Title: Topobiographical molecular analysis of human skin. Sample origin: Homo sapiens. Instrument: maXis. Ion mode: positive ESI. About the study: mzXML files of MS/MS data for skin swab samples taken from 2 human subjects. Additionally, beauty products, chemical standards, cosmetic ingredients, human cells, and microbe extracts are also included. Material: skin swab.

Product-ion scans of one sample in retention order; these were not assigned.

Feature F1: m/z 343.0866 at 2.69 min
163.0741	100
105.0323	42
341.1935	11
164.0765	11
106.0348	6
249.0902	5
325.2137	5
325.1169	5
301.1417	4
195.1107	4
94.1196	4
145.0620	4
177.0552	4
267.0564	4
254.1360	4
299.0855	4
98.9737	3
110.9770	3

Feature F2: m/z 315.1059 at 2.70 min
149.0586	100
105.0313	36
150.0607	15
177.0877	14
313.1556	13
106.0348	8
281.1365	7
281.1711	5
287.0813	4
103.0538	4
169.0173	4
227.0311	4
280.1373	4
287.0409	4
155.1052	4
181.0480	4
201.0809	4
230.1361	4

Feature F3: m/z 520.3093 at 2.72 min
503.3018	100
133.0840	28
504.3083	23
177.1115	21
265.1581	12
353.2199	8
221.1316	8
459.2781	7
309.1934	6
283.1728	6
337.1002	5
480.4744	5
509.9908	5
416.2510	5
219.1014	5
397.2387	5
175.0953	5
327.2010	5

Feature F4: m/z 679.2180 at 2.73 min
365.1322	100
337.1018	60
366.1406	10
338.1038	9
367.1414	7
181.0488	4
133.0653	4
317.8908	4
341.1856	4
154.9763	3
169.1025	3
303.0524	3
339.1709	3
389.1214	3
191.0358	3
267.0172	3
271.0576	3
287.0845	3

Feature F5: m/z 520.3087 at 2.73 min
503.3033	100
504.3049	37
281.1354	15
221.1345	13
507.4985	13
415.2448	12
498.4850	12
177.1105	11
283.1446	11
459.2757	11
353.2285	9
248.1433	8
291.1106	8
503.2202	8
108.0269	8
225.1118	8
367.1080	8
498.9902	8

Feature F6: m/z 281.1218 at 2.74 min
139.0359	100
279.1178	79
165.0912	71
265.1373	68
143.1049	50
121.0981	43
227.1238	43
114.1259	41
177.0931	39
223.1305	39
233.0679	39
247.1265	39
95.0476	38
107.0867	38
205.0795	38
245.1489	38
123.0431	36
133.0653	36

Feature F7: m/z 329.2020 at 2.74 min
149.0575	100
105.0306	27
165.0831	19
256.1556	14
294.1765	14
209.1107	13
125.0905	13
150.0634	13
311.0616	13
155.1045	12
225.0969	12
230.0184	12
245.0742	12
158.0906	11
190.1246	11
224.0779	11
227.1058	11
293.1869	11

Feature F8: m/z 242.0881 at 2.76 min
233.0928	100
145.0141	23
234.0931	23
207.0980	16
209.1476	15
189.0421	14
149.0908	13
212.0669	13
227.1609	13
161.0957	13
92.9965	12
120.0829	11
103.0377	11
225.1107	11
232.0565	11
191.0496	10
99.0429	10
119.0828	10

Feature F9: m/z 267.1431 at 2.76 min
265.1391	100
249.1070	30
265.1022	24
193.0850	22
115.0547	20
228.1047	16
146.0621	15
187.1102	15
186.9688	15
141.0885	14
217.0766	14
247.2328	14
89.0363	14
111.0440	14
163.0434	14
179.1469	14
188.9859	14
193.1190	14

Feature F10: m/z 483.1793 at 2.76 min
465.1708	100
409.2325	69
403.1460	51
419.1456	51
141.1094	49
213.0072	49
137.0543	47
276.9981	47
334.0715	47
345.0732	47
401.1167	47
319.2210	45
325.1597	43
427.1040	43
435.4358	43
207.0457	41
241.1467	41
295.0657	41

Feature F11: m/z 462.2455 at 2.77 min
409.2235	100
147.0446	82
191.0720	40
410.2269	35
145.0657	25
235.0984	20
103.0190	19
367.1749	16
189.0915	16
279.1254	14
411.2227	12
365.1942	10
101.0401	8
149.0435	8
193.0730	8
148.0467	6
281.1248	6
303.0468	6

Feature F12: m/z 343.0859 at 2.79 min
181.0480	100
163.0734	61
105.0309	16
325.0899	14
182.0523	13
199.0583	12
164.0773	8
140.0447	5
155.0679	5
326.0912	4
145.0478	3
127.0367	3
183.0534	3
153.0531	2
123.0046	2
341.1891	2
97.0281	2
138.0302	2

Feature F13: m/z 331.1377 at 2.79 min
149.0572	100
287.1261	51
105.0323	45
150.0635	32
151.0718	25
137.0584	24
285.1104	19
210.0628	16
167.0836	16
178.0751	16
255.0969	14
175.0696	14
181.0633	14
153.0691	13
189.0883	13
197.0553	12
313.1431	12
223.0707	12

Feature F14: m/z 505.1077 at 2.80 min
502.1191	100
181.0477	81
361.0916	44
182.0492	35
273.0241	32
94.9838	30
110.9749	30
371.0041	30
432.0944	30
344.0142	29
183.0537	28
255.0210	28
177.1620	27
265.1073	27
237.0049	26
239.9935	26
283.0064	26
326.0927	26

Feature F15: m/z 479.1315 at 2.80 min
181.0477	100
343.0972	16
199.0559	13
231.0630	11
205.0471	9
245.0808	9
325.0947	9
249.0737	8
138.0244	8
140.0474	7
180.8273	7
175.1013	7
141.1118	6
129.0709	6
179.0643	6
284.1481	6
291.1244	6
206.0773	6

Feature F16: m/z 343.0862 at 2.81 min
181.0480	100
163.0738	90
325.0888	34
105.0323	28
199.0566	13
155.0682	11
164.0762	9
182.0506	8
341.1921	6
153.0531	5
127.0358	5
109.0286	4
326.0919	4
123.0421	4
140.0416	4
106.0339	3
161.0542	3
110.0353	3

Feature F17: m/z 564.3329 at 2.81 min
547.3317	100
177.1101	31
548.3286	30
337.1021	17
265.1609	14
353.2083	13
249.1070	12
365.1367	12
441.2604	11
549.3301	10
397.2359	9
239.1472	9
221.1325	8
179.1096	8
222.1358	8
529.3271	7
321.1284	6
134.0902	6

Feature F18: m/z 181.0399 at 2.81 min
123.0073	100
153.0518	97
171.0608	95
125.0608	56
165.0934	53
161.0668	48
159.0632	45
140.1145	38
97.0664	36
97.9700	36
109.1000	36
165.0168	36
105.0331	33
113.9625	33
163.0714	33
165.0756	33
94.0714	32
95.0477	32

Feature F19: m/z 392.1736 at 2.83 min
260.1496	100
172.0571	16
160.0589	14
261.1484	10
251.0402	9
173.0656	9
149.0217	8
242.1312	8
253.0834	6
167.0226	6
190.0680	5
244.0763	5
189.0742	5
198.0794	5
188.0851	5
361.1255	5
167.0766	5
262.0859	5

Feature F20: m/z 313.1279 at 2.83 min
149.0579	100
105.0320	32
150.0614	21
277.1211	20
237.0904	17
133.0615	16
211.0736	13
249.0895	13
225.0821	13
259.1088	13
215.0820	12
189.0711	11
296.1220	11
129.0723	10
296.0878	9
108.0889	8
253.0785	8
106.0359	8

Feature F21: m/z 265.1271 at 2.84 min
255.1059	100
234.0806	36
249.1120	26
245.1342	17
227.1222	14
257.1014	13
116.0615	13
171.0994	13
125.0945	11
233.0923	11
256.1035	10
196.0835	9
160.0450	9
189.1084	8
174.0730	7
143.1065	6
183.0970	6
235.0837	6

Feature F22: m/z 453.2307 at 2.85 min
147.0453	100
191.0717	42
189.0927	27
145.0662	26
103.0187	20
148.0462	14
235.0959	10
99.0259	6
233.1181	6
165.0556	5
146.0667	4
101.0035	4
149.0398	4
192.0731	3
117.0881	3
277.1463	3
101.0401	3
249.1108	2

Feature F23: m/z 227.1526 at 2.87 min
151.1102	100
209.1510	84
109.0991	57
127.1115	46
123.0776	38
169.1192	36
191.1402	33
149.1293	30
121.0998	27
135.0787	23
210.1535	21
207.1324	19
131.0822	19
99.0435	18
137.0963	18
133.0990	13
173.1271	13
109.0709	13

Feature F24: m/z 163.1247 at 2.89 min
107.0687	100
105.0314	35
101.0945	26
108.0729	18
145.0166	9
89.0577	8
145.1147	5
117.0651	4
118.9983	4
119.1089	4
81.9045	4
146.1247	4
102.0954	4
106.0667	4
131.0483	4
139.9782	4
149.0084	4
102.0452	4

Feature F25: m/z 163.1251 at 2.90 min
107.0680	100
105.0311	41
101.0951	22
119.0568	15
108.0716	11
106.0353	10
145.0164	8
128.0542	7
133.0621	6
106.9263	6
140.9820	5
116.0563	5
137.0067	5
145.0667	5
147.0152	5
161.0946	5
89.0579	5
109.0689	5

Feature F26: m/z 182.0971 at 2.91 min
163.1309	100
107.0690	11
164.1339	9
154.0734	7
145.0146	5
100.9893	4
101.0950	3
145.1183	3
129.0198	2
111.0076	2

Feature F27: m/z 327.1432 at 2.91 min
163.1313	100
137.0575	33
163.0731	32
107.0680	23
295.1315	14
151.0739	13
122.0351	12
103.0508	10
145.0643	10
164.1340	10
133.0636	9
164.0758	8
138.0603	7
263.1042	6
101.0944	5
149.0569	4
211.1646	4
285.2822	4

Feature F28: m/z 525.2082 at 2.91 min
327.1556	100
365.1321	79
137.0587	59
295.1300	30
345.1668	20
163.0727	19
219.1007	16
296.1317	15
189.0868	13
366.1331	13
138.0607	13
131.0481	11
181.0490	11
343.0926	10
328.1589	9
105.0677	8
267.1511	7
203.1039	7

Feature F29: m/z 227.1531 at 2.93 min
209.1513	100
127.1098	66
109.0992	64
151.1096	50
191.1418	46
125.0938	43
173.1297	37
123.0770	37
149.1308	27
133.0997	21
99.0420	19
169.1201	19
192.1466	18
153.0895	18
171.0991	16
210.1550	16
107.0832	15
167.1420	14

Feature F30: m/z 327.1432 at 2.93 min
163.1315	100
107.0695	29
164.1333	20
133.0668	17
183.1015	15
307.0666	13
285.2795	12
273.1467	12
325.1919	11
125.1372	10
286.2746	9
213.0303	9
153.0887	9
135.0796	8
277.0527	8
301.1358	8
203.1068	8
267.0952	8

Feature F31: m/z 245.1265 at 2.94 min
171.0991	100
125.0934	77
189.1106	72
227.1256	71
153.0885	26
143.1034	19
172.1022	16
97.0991	12
228.1303	12
190.1146	11
98.1013	10
115.0538	8
135.0784	7
107.0840	6
111.0780	6
219.0866	6
181.1209	5
193.0730	5

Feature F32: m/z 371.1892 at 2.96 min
133.0992	100
191.1402	65
137.0942	32
209.1512	20
149.1315	13
134.1028	13
192.1437	11
369.2221	11
121.0991	10
105.0681	8
138.0968	8
107.0856	7
135.0760	7
122.0691	6
210.1546	6
109.0990	5
91.0523	4
119.0836	4

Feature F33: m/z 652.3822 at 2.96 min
337.1001	100
635.3828	43
338.1083	42
636.3852	21
221.1375	12
591.3624	11
338.1684	9
365.1465	9
133.0865	8
265.1660	8
285.1231	8
315.1566	8
551.6295	8
286.1286	8
219.1295	7
361.6696	7
384.2280	7
222.1121	7

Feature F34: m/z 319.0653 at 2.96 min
167.0324	100
165.0132	13
123.0401	12
123.1127	11
124.0808	11
215.0869	11
133.0889	11
147.0413	11
207.0259	11
99.0053	10
185.1164	10
294.0557	10
161.1349	10
183.0288	10
190.1246	10
261.1115	10
102.0672	9
106.0359	9

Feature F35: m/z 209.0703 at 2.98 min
177.0518	100
191.0690	65
149.0572	50
181.0845	23
153.0513	20
151.1124	19
178.0568	18
131.0468	16
163.0388	14
166.0598	14
145.0268	13
150.0579	13
121.0633	13
147.0437	12
193.1229	12
105.0697	11
123.0398	11
120.0514	10

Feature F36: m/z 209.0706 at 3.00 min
177.0522	100
191.0675	74
149.0565	53
181.0829	37
145.0246	33
178.0550	31
131.0470	22
123.0421	21
159.0497	16
118.0393	14
163.0757	14
102.0424	14
153.0501	14
110.0343	13
166.0602	13
121.0635	13
145.0632	13
109.0272	13

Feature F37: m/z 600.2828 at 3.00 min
265.1042	100
205.0822	47
401.1563	30
581.2930	28
235.0936	27
173.0585	23
217.0832	20
167.0694	18
190.0609	16
402.1562	15
266.1064	13
582.2888	11
365.1382	11
247.0961	9
308.1379	9
236.0987	8
180.0817	8
519.1688	7

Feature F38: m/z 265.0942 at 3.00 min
205.0835	100
173.0582	64
190.0592	52
217.0843	51
115.0528	38
206.0873	25
156.0542	24
128.0599	23
203.0686	22
235.0919	19
209.1157	17
174.0593	16
147.0441	16
145.0626	13
247.0903	12
102.0461	11
130.0388	10
117.0682	10

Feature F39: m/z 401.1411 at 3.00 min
383.1460	100
217.0837	82
167.0689	47
330.1074	37
331.1142	35
247.0926	33
208.0503	32
371.1414	31
272.1461	29
351.1151	29
156.0531	28
173.0669	28
221.0543	26
323.1238	24
259.0657	22
384.1469	22
203.0835	22
205.0799	21

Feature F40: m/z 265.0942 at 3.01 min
205.0842	100
173.0574	86
115.0523	42
209.1149	38
217.0834	38
190.0594	33
117.0686	31
156.0543	26
206.0870	24
174.0615	23
145.0647	19
128.0595	19
102.0429	16
249.1127	15
147.0432	14
187.0715	13
249.1445	13
119.0524	12

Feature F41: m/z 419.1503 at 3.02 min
205.0823	100
235.0942	55
217.0837	54
173.0582	49
167.0679	43
265.1032	40
383.1438	32
401.1595	25
330.1073	22
145.0627	21
208.0478	21
190.0596	19
417.1887	19
384.1509	18
206.0849	17
247.0936	16
155.0554	16
156.0548	14

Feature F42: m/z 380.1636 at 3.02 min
248.1365	100
171.0996	53
189.1111	31
249.1380	18
149.0564	16
251.0896	12
182.0618	12
125.0936	12
211.0905	10
178.0586	9
189.0378	9
121.0621	9
201.0444	9
277.0741	9
285.1168	9
150.0633	8
194.1120	8
337.0943	8

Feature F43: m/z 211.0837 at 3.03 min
119.0850	100
149.0577	97
133.0979	71
137.0936	67
209.0491	62
167.1048	53
122.0363	50
141.0928	48
168.0751	45
195.0578	45
154.0931	43
149.0228	41
209.1520	41
106.0348	40
169.0844	40
105.0310	38
107.0820	38
116.1119	38

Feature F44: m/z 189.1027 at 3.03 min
125.0942	100
171.1006	40
143.1042	22
97.0995	19
107.0838	18
153.0898	17
126.0965	11
135.0786	8
98.1040	5
111.0775	5
101.0939	4
172.1035	4
109.0895	3
131.0866	3
102.1134	3
104.0634	3
176.0416	3
109.1082	3

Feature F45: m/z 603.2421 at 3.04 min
415.1617	100
245.0668	48
227.0567	42
263.0780	23
209.0460	21
416.1645	20
246.0697	9
433.1684	5
210.0493	4
228.0591	3
417.1667	3
191.0370	3
201.0401	2
247.0717	2
365.1293	2
249.0579	2

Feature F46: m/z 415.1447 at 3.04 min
263.0769	100
245.0682	89
227.0547	71
209.0483	41
153.0189	38
228.0583	36
259.0582	35
413.1859	33
211.0904	31
389.1030	27
189.0445	24
375.1743	24
145.0642	22
229.1010	22
251.1278	22
267.0692	22
401.1564	22
125.0971	21

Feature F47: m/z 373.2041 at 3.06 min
211.1667	100
193.1563	49
135.1141	41
175.1468	32
109.0995	26
212.1695	19
119.0834	13
133.0983	11
107.0850	10
213.1700	7
151.1086	6
136.1158	6
95.0837	5
137.0901	5
105.0673	5
191.1409	5
185.1120	5
121.1015	5

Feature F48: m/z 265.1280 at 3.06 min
249.1458	100
209.1161	63
205.0850	58
173.0584	39
263.1557	37
102.0448	29
191.1072	29
117.0671	26
217.0856	25
167.1009	22
229.1477	22
190.0592	22
213.1231	22
121.0967	21
263.1185	20
218.0908	19
105.0330	19
115.0528	18

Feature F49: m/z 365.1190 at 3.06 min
243.0970	100
197.0062	65
363.1810	65
224.0957	57
146.0116	51
222.1090	49
251.0838	49
333.1345	49
349.1543	49
109.0604	47
234.0656	47
265.1038	47
266.0466	47
331.1923	47
344.2351	47
363.2820	47
134.0648	45
107.0825	43

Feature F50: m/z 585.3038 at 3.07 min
147.0454	100
191.0714	49
235.0965	40
189.0922	25
148.0473	21
145.0658	19
103.0193	17
119.0117	14
121.0284	12
101.0389	11
192.0701	11
117.0909	10
323.1469	10
190.0917	9
279.1236	7
209.0734	7
280.1217	7
263.1588	7

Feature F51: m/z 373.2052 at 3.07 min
211.1674	100
193.1577	64
109.0989	25
219.0609	18
119.0833	17
175.1469	16
145.0486	12
212.1734	12
150.1389	11
121.0965	10
135.1149	10
151.1079	10
209.1511	10
205.0454	9
211.1985	8
127.0325	8
175.0959	8
301.1656	8

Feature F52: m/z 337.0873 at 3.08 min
335.1801	100
268.0948	89
131.0480	50
335.1393	45
137.0555	31
166.1322	31
233.1468	31
147.0345	30
197.1228	29
182.0833	28
111.0429	26
140.9866	26
194.1287	26
277.1375	26
299.1988	26
175.0723	25
247.0859	25
334.6714	25

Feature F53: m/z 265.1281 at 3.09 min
209.1169	100
249.1435	68
229.1408	47
191.1055	44
263.1231	39
247.0816	29
173.0580	27
163.1425	23
109.0626	21
149.0970	21
111.0754	20
155.1018	20
207.1355	19
249.1085	19
203.1378	19
236.0612	17
185.1268	17
216.0824	16

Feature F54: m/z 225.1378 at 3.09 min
207.1364	100
137.0937	37
208.1397	22
189.1269	19
149.0964	15
165.1256	13
223.1235	11
139.1082	9
176.9926	9
109.0966	8
116.0562	8
135.1143	8
150.1022	8
174.1318	8
215.0957	8
125.0962	8
179.1431	8
209.1475	8

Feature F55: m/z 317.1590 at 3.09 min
149.0580	100
107.0480	62
105.0321	36
133.0635	27
281.1491	24
108.0523	23
187.1083	21
150.0583	17
183.0980	14
103.0498	14
107.0209	14
300.1689	14
221.1088	13
106.0353	13
122.0649	13
220.1062	12
117.0672	12
177.0872	11

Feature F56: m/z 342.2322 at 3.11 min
163.0730	100
325.2196	31
105.0322	22
133.0838	17
164.0770	12
177.1090	11
175.1301	11
181.0453	9
131.1055	8
299.0516	5
106.0336	4
283.1725	4
313.1198	4
182.0493	3
326.2248	3
183.0966	3
97.0233	3
237.0518	3

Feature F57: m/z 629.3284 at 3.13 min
147.0456	100
191.0723	76
235.0982	47
189.0928	31
148.0460	28
145.0659	28
103.0190	26
279.1247	18
323.1519	13
367.1752	12
99.0256	10
149.0537	10
149.0389	9
337.0966	9
165.0542	9
237.0955	9
623.3004	8
233.1243	8

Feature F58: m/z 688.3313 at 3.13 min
669.3464	100
670.3465	54
684.4130	35
685.4114	34
181.0489	26
327.1165	24
365.1436	24
633.3591	23
631.3519	22
569.3029	21
632.3645	21
261.1629	20
104.0269	18
536.1572	18
584.3438	17
343.0909	16
523.1581	16
622.0650	16

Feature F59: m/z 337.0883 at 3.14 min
335.1779	100
283.1471	52
144.0751	34
301.1743	31
145.0651	29
265.1277	29
237.0518	28
258.0939	26
169.0793	25
181.1250	25
205.1222	25
303.0974	25
309.1080	25
133.0630	24
147.0431	24
162.0953	24
209.1150	24
239.1471	24

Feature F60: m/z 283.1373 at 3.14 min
253.0820	100
185.1139	39
268.1489	39
197.1207	36
236.1740	36
111.1152	34
133.0699	34
193.0636	34
270.0830	34
215.1947	31
281.1329	31
123.0467	30
215.9917	30
249.1841	30
181.0679	29
208.0999	29
243.2351	29
267.1666	29
